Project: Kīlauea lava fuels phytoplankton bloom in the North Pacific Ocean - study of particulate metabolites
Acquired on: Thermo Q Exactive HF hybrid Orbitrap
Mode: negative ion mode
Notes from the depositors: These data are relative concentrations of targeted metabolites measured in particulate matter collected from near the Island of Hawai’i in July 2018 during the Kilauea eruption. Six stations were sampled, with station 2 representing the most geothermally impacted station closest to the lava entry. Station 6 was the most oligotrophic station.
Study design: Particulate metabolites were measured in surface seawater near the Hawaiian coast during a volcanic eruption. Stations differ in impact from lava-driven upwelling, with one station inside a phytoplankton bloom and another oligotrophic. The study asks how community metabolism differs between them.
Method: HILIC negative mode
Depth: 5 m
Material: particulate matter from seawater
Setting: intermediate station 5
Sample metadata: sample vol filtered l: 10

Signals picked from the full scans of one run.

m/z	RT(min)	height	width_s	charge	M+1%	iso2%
120.0557	16.18	1.9e5	9	-	-	-
145.0511	16.18	1.5e5	13	-	-	-
199.1698	16.18	7.3e4	6	-	-	-
155.9996	16.22	1.2e5	35	-	-	-
171.1383	16.22	1.0e5	39	-	-	-
60.9694	16.22	8.6e4	5	-	-	-
194.9305	16.25	3.1e5	45	-	-	-
133.0173	16.25	6.5e4	22	-	-	-
60.8694	16.26	3.3e5	7	-	-	-
136.8908	16.26	2.3e5	58	-	-	-
103.9884	16.26	1.1e5	19	-	-	-
60.9768	16.26	1.1e5	55	-	-	-
165.0186	16.26	9.4e4	21	-	-	-
190.9182	16.26	7.5e4	9	-	-	-
270.0660	16.26	7.2e4	14	-	-	-
211.2816	16.26	6.7e4	19	-	-	-
99.9246	16.28	3.3e5	50	-	-	-
283.6296	16.28	8.0e4	120	-	-	-
85.0283	16.29	5.9e4	8	-	-	-
117.0911	16.29	4.8e4	11	-	-	-
212.8344	16.32	6.2e4	7	-	-	-
135.8939	16.34	1.0e5	45	-	-	-
134.9597	16.34	7.7e4	45	-	-	-
61.1156	16.34	7.0e4	8	-	-	-
164.9386	16.34	6.8e4	7	-	-	-
98.0236	16.37	8.7e4	27	-	-	-
156.9024	16.37	4.7e4	7	-	-	-
60.9571	16.39	1.5e5	11	-	-	-
60.9668	16.39	1.3e5	21	-	-	-
214.8326	16.39	6.9e4	6	-	-	-
61.0169	16.40	1.2e5	19	-	-	-
61.0100	16.40	1.2e5	28	-	-	-
253.9219	16.40	6.3e4	10	-	-	-
149.9618	16.42	9.6e4	44	-	-	-
174.9405	16.43	8.8e4	20	-	-	-
152.9470	16.43	5.6e4	12	-	-	-
112.9845	16.45	7.1e4	17	-	-	-
61.0368	16.46	7.5e4	14	-	-	-
114.9330	16.50	2.4e5	50	-	-	-
270.0661	16.51	6.1e4	12	-	-	-
120.9537	16.53	5.9e4	10	-	-	-
99.9246	16.54	3.3e5	14	-	-	-
208.9496	16.54	6.7e4	15	-	-	-
60.9751	16.56	1.1e5	6	-	-	-
96.9763	16.56	1.1e5	16	-	-	-
150.9496	16.56	7.5e4	47	-	-	-
214.0802	16.61	2.8e5	49	-	-	-
195.9054	16.62	1.6e5	53	-	-	-
118.9258	16.64	1.7e5	12	-	-	-
107.0352	16.65	2.7e5	11	-	-	-
228.0700	16.65	1.0e5	37	-	-	-
145.0511	16.65	8.0e4	6	-	-	-
118.0401	16.65	6.9e4	8	-	-	-
133.0172	16.68	7.7e4	7	-	-	-
284.2681	16.68	5.2e4	6	-	-	-
131.0353	16.70	1.0e5	6	-	-	-
89.0232	16.70	6.7e4	8	-	-	-
129.0547	16.70	6.7e4	5	-	-	-
264.9434	16.71	5.7e4	9	-	-	-
61.0270	16.73	2.1e5	33	-	-	-
130.9827	16.73	8.0e4	14	-	-	-
238.8702	16.78	6.4e4	12	-	-	-
211.2816	16.78	5.7e4	10	-	-	-
237.1245	16.79	1.2e5	27	-	-	-
61.0358	16.81	1.5e5	31	-	-	-
84.0078	16.81	4.7e4	11	-	-	-
61.0170	16.82	9.8e4	10	-	-	-
212.8344	16.82	8.2e4	19	-	-	-
254.9185	16.82	7.6e4	8	-	-	-
165.0186	16.82	7.3e4	19	-	-	-
87.0076	16.82	6.9e4	10	-	-	-
139.9372	16.82	5.1e4	6	-	-	-
227.7040	16.84	1.2e5	19	-	-	-
157.0116	16.84	7.0e4	10	-	-	-
60.9574	16.87	1.3e5	7	-	-	-
60.9737	16.87	1.3e5	88	-	-	-
68.0129	16.89	1.5e5	7	-	-	-
98.0236	16.89	1.1e5	42	-	-	-
133.0173	16.89	6.7e4	25	-	-	-
111.0189	16.89	6.7e4	16	-	-	-
96.9763	16.90	9.9e4	18	-	-	-
214.0802	16.92	2.1e5	20	-	-	-
120.9538	16.92	7.6e4	19	-	-	-
88.0029	16.93	6.9e4	11	-	-	-
199.1698	16.95	7.3e4	11	-	-	-
256.2362	16.95	7.3e4	16	-	-	-
174.9405	16.96	8.3e4	22	-	-	-
60.9567	16.98	2.0e5	41	-	-	-
350.8676	16.98	9.6e4	28	-	-	-
214.8325	16.98	8.1e4	47	-	-	-
61.0270	16.99	2.0e5	8	-	-	-
164.9387	16.99	8.8e4	47	-	-	-
560.8761	16.99	6.7e4	8	-	-	-
109.9409	17.03	9.4e4	19	-	-	-
130.9826	17.03	8.9e4	27	-	-	-
104.9852	17.04	1.2e5	34	-	-	-
134.9596	17.04	9.0e4	28	-	-	-
195.9309	17.04	7.0e4	22	-	-	-
156.9957	17.06	7.3e4	14	-	-	-
112.9844	17.06	6.0e4	5	-	-	-
